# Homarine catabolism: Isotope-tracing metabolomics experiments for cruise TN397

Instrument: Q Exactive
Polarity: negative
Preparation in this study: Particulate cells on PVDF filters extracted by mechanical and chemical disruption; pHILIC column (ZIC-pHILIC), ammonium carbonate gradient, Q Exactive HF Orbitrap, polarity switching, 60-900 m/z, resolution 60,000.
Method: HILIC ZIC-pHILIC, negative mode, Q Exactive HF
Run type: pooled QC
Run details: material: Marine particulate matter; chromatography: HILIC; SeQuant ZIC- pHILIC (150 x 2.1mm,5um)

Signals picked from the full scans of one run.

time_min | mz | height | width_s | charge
24.06 | 160.062 | 7.0e4 | 8 | -
24.06 | 232.084 | 6.9e4 | 30 | -
24.08 | 165.077 | 7.5e4 | 56 | -
24.08 | 66.017 | 5.8e4 | 23 | -
24.08 | 90.019 | 5.5e4 | 38 | -
24.08 | 230.068 | 4.7e4 | 11 | -
24.09 | 84.008 | 3.0e5 | 36 | -
24.09 | 61.998 | 1.2e5 | 70 | -
24.09 | 68.024 | 5.5e4 | 18 | -
24.09 | 227.058 | 5.3e4 | 23 | -
24.11 | 132.029 | 4.6e4 | 10 | -
24.12 | 94.004 | 2.6e5 | 45 | -
24.12 | 61.004 | 7.9e4 | 14 | -
24.12 | 169.061 | 5.5e4 | 29 | -
24.12 | 176.082 | 4.6e4 | 8 | -
24.12 | 125.054 | 4.5e4 | 8 | -
24.14 | 120.056 | 3.4e5 | 79 | -
24.14 | 131.035 | 2.7e5 | 94 | -
24.14 | 116.024 | 2.2e5 | 88 | -
24.14 | 161.082 | 4.5e4 | 20 | -
24.16 | 87.008 | 4.3e5 | 43 | -
24.16 | 128.034 | 1.7e5 | 55 | -
24.16 | 164.082 | 6.0e4 | 92 | -
24.16 | 184.072 | 4.6e4 | 7 | -
24.16 | 98.043 | 4.5e4 | 15 | -
24.16 | 192.041 | 4.2e4 | 16 | -
24.16 | 117.055 | 4.0e4 | 15 | -
24.17 | 121.051 | 3.0e5 | 93 | -
24.17 | 101.060 | 2.3e5 | 148 | -
24.17 | 157.011 | 8.7e4 | 71 | -
24.17 | 77.013 | 5.5e4 | 13 | -
24.17 | 126.055 | 4.4e4 | 7 | -
24.19 | 214.080 | 8.3e4 | 50 | -
24.19 | 140.034 | 6.7e4 | 13 | -
24.19 | 118.004 | 4.8e4 | 8 | -
24.20 | 111.055 | 4.2e5 | 17 | -
24.20 | 166.061 | 3.9e5 | 78 | -
24.20 | 72.008 | 3.9e5 | 43 | -
24.20 | 171.138 | 7.1e4 | 91 | -
24.20 | 75.019 | 6.1e4 | 18 | -
24.20 | 114.030 | 5.7e4 | 15 | -
24.20 | 114.038 | 5.4e4 | 9 | -
24.20 | 157.061 | 4.8e4 | 17 | -
24.20 | 104.034 | 4.0e4 | 5 | -
24.22 | 141.001 | 1.2e5 | 14 | -
24.22 | 189.041 | 6.9e4 | 9 | -
24.22 | 101.982 | 6.0e4 | 13 | -
24.22 | 172.007 | 4.3e4 | 15 | -
24.22 | 165.049 | 4.1e4 | 16 | -
24.23 | 129.091 | 1.6e5 | 106 | -
24.23 | 61.027 | 9.7e4 | 50 | -
24.23 | 112.984 | 5.7e4 | 64 | -
24.23 | 93.020 | 5.4e4 | 66 | -
24.23 | 82.016 | 4.7e4 | 7 | -
24.25 | 91.039 | 9.1e4 | 61 | -
24.25 | 138.038 | 5.6e4 | 29 | -
24.25 | 192.972 | 5.1e4 | 8 | -
24.25 | 115.003 | 5.0e4 | 24 | -
24.25 | 199.170 | 4.3e4 | 7 | -
24.26 | 121.029 | 2.8e5 | 98 | -
24.26 | 61.037 | 6.8e4 | 12 | -
24.26 | 61.988 | 4.2e4 | 11 | -
24.28 | 87.044 | 2.9e5 | 114 | -
24.28 | 92.032 | 1.4e5 | 23 | -
24.28 | 190.073 | 9.7e4 | 20 | -
24.28 | 221.068 | 8.2e4 | 11 | -
24.28 | 121.003 | 7.2e4 | 50 | -
24.28 | 87.027 | 5.8e4 | 19 | -
24.28 | 135.944 | 5.5e4 | 26 | -
24.28 | 206.068 | 4.5e4 | 10 | -
24.30 | 67.029 | 2.6e5 | 79 | -
24.31 | 85.028 | 1.4e5 | 82 | -
24.31 | 106.016 | 6.6e4 | 53 | -
24.31 | 84.044 | 5.6e4 | 25 | -
24.31 | 165.066 | 5.0e4 | 8 | -
24.31 | 191.975 | 4.6e4 | 9 | -
24.31 | 124.059 | 4.3e4 | 12 | -
24.31 | 124.020 | 4.0e4 | 16 | -
24.33 | 163.062 | 4.4e5 | 93 | -
24.33 | 61.002 | 2.6e5 | 9 | -
24.33 | 176.082 | 6.2e4 | 10 | -
24.33 | 124.003 | 4.9e4 | 24 | -
24.33 | 122.043 | 4.4e4 | 16 | -
24.34 | 164.046 | 3.9e5 | 74 | -
24.34 | 133.040 | 2.6e5 | 59 | -
24.34 | 91.031 | 5.8e4 | 9 | -
24.34 | 192.077 | 5.5e4 | 13 | -
24.34 | 188.954 | 4.7e4 | 11 | -
24.36 | 94.992 | 3.1e5 | 25 | -
24.36 | 89.023 | 2.1e5 | 107 | -
24.36 | 129.055 | 1.2e5 | 82 | -
24.36 | 163.051 | 7.5e4 | 11 | -
24.36 | 213.074 | 7.4e4 | 10 | -
24.36 | 115.029 | 6.1e4 | 10 | -
24.36 | 223.083 | 5.6e4 | 25 | -
24.36 | 109.014 | 4.6e4 | 28 | -
24.38 | 99.008 | 9.6e4 | 70 | -
24.39 | 171.040 | 7.0e4 | 12 | -
24.39 | 206.057 | 6.0e4 | 8 | -
24.39 | 184.072 | 5.7e4 | 10 | -
24.39 | 226.857 | 4.9e4 | 7 | -
24.41 | 139.050 | 3.7e5 | 47 | -
24.41 | 141.030 | 2.9e5 | 73 | -
24.41 | 162.030 | 1.4e5 | 42 | -
24.41 | 138.019 | 9.5e4 | 80 | -
24.41 | 61.027 | 8.8e4 | 12 | -
24.41 | 118.004 | 6.3e4 | 14 | -
24.41 | 196.072 | 5.9e4 | 10 | -
24.41 | 101.982 | 5.3e4 | 10 | -
24.41 | 126.055 | 4.9e4 | 6 | -
24.41 | 220.084 | 4.7e4 | 16 | -
24.42 | 84.019 | 3.9e5 | 61 | -
24.42 | 150.030 | 3.5e5 | 77 | -
24.42 | 175.062 | 3.3e5 | 90 | -
24.42 | 69.016 | 1.5e5 | 30 | -
24.42 | 109.003 | 1.2e5 | 70 | -
24.42 | 103.003 | 6.6e4 | 22 | -
24.42 | 110.037 | 6.5e4 | 28 | -
24.42 | 162.078 | 6.4e4 | 9 | -
24.42 | 172.976 | 5.6e4 | 25 | -
24.42 | 199.062 | 5.5e4 | 14 | -
24.44 | 117.030 | 9.3e4 | 13 | -
24.44 | 100.998 | 7.1e4 | 59 | -
24.44 | 93.045 | 7.0e4 | 66 | -
24.44 | 200.057 | 5.5e4 | 66 | -
24.44 | 214.082 | 4.8e4 | 11 | -
24.44 | 106.015 | 4.7e4 | 13 | -
24.44 | 159.040 | 4.5e4 | 11 | -
24.44 | 228.089 | 4.2e4 | 12 | -
24.45 | 126.066 | 6.2e4 | 21 | -
24.45 | 208.950 | 5.9e4 | 7 | -
24.49 | 61.017 | 3.1e5 | 7 | -
24.49 | 198.023 | 4.0e4 | 5 | -
24.50 | 114.055 | 5.4e4 | 23 | -
24.52 | 138.030 | 4.0e5 | 70 | -
24.52 | 130.040 | 3.2e5 | 90 | -
24.52 | 61.009 | 1.4e5 | 35 | -
24.52 | 167.045 | 1.2e5 | 36 | -
24.52 | 94.040 | 9.8e4 | 41 | -
24.52 | 125.071 | 6.9e4 | 71 | -
24.52 | 144.019 | 5.0e4 | 36 | -
24.52 | 99.044 | 4.3e4 | 10 | -
24.52 | 169.025 | 4.3e4 | 16 | -
24.53 | 143.107 | 2.1e5 | 106 | -
24.53 | 169.061 | 6.9e4 | 9 | -
24.53 | 118.013 | 5.1e4 | 22 | -
24.57 | 148.014 | 3.9e4 | 13 | -
24.60 | 110.024 | 3.2e5 | 73 | -
24.60 | 188.954 | 4.5e4 | 10 | -
24.61 | 96.019 | 1.2e5 | 70 | -
24.61 | 61.036 | 1.1e5 | 50 | -
24.61 | 61.027 | 1.0e5 | 11 | -
24.61 | 227.058 | 4.9e4 | 27 | -
24.63 | 111.055 | 4.0e5 | 36 | -
24.63 | 92.032 | 1.1e5 | 40 | -
24.63 | 83.000 | 9.1e4 | 59 | -
24.63 | 195.052 | 7.7e4 | 66 | -
24.63 | 90.018 | 6.8e4 | 21 | -
24.63 | 228.070 | 6.7e4 | 40 | -
24.63 | 197.068 | 6.6e4 | 23 | -
24.63 | 158.046 | 6.2e4 | 23 | -
24.63 | 68.024 | 5.9e4 | 25 | -
24.63 | 84.044 | 5.0e4 | 8 | -
24.63 | 192.972 | 5.0e4 | 9 | -
24.63 | 132.029 | 4.9e4 | 23 | -
24.63 | 183.040 | 3.9e4 | 17 | -
24.63 | 230.068 | 3.9e4 | 14 | -
24.64 | 103.039 | 8.7e4 | 98 | -
24.64 | 71.024 | 4.6e4 | 8 | -
24.66 | 116.034 | 1.7e5 | 76 | -
24.66 | 75.019 | 7.5e4 | 31 | -
24.66 | 80.024 | 6.7e4 | 42 | -
24.67 | 94.004 | 2.7e5 | 33 | -
24.67 | 143.045 | 1.5e5 | 62 | -
24.67 | 124.014 | 1.2e5 | 58 | -
24.67 | 111.008 | 4.6e4 | 7 | -
24.69 | 180.041 | 1.1e5 | 59 | -
24.69 | 128.046 | 7.8e4 | 61 | -
24.69 | 83.032 | 7.1e4 | 71 | -
24.69 | 96.044 | 6.4e4 | 8 | -
24.71 | 196.072 | 6.2e4 | 28 | -
24.71 | 88.987 | 4.2e4 | 30 | -
24.71 | 101.982 | 3.9e4 | 16 | -
24.72 | 153.030 | 2.1e5 | 44 | -
24.72 | 96.056 | 1.4e5 | 82 | -
24.72 | 99.044 | 5.7e4 | 5 | -
24.74 | 129.030 | 3.0e5 | 65 | -
24.74 | 126.030 | 2.8e5 | 64 | -
24.74 | 179.057 | 2.2e5 | 71 | -
24.74 | 133.040 | 2.2e5 | 20 | -
24.74 | 128.034 | 2.1e5 | 26 | -
24.74 | 112.003 | 2.0e5 | 62 | -
24.74 | 191.057 | 1.8e5 | 76 | -
24.74 | 71.013 | 1.7e5 | 64 | -
24.74 | 136.014 | 1.3e5 | 40 | -
24.74 | 112.014 | 1.1e5 | 73 | -
24.74 | 170.056 | 1.1e5 | 62 | -
24.74 | 102.055 | 1.0e5 | 59 | -
24.74 | 108.027 | 9.9e4 | 16 | -
24.74 | 140.034 | 8.7e4 | 28 | -
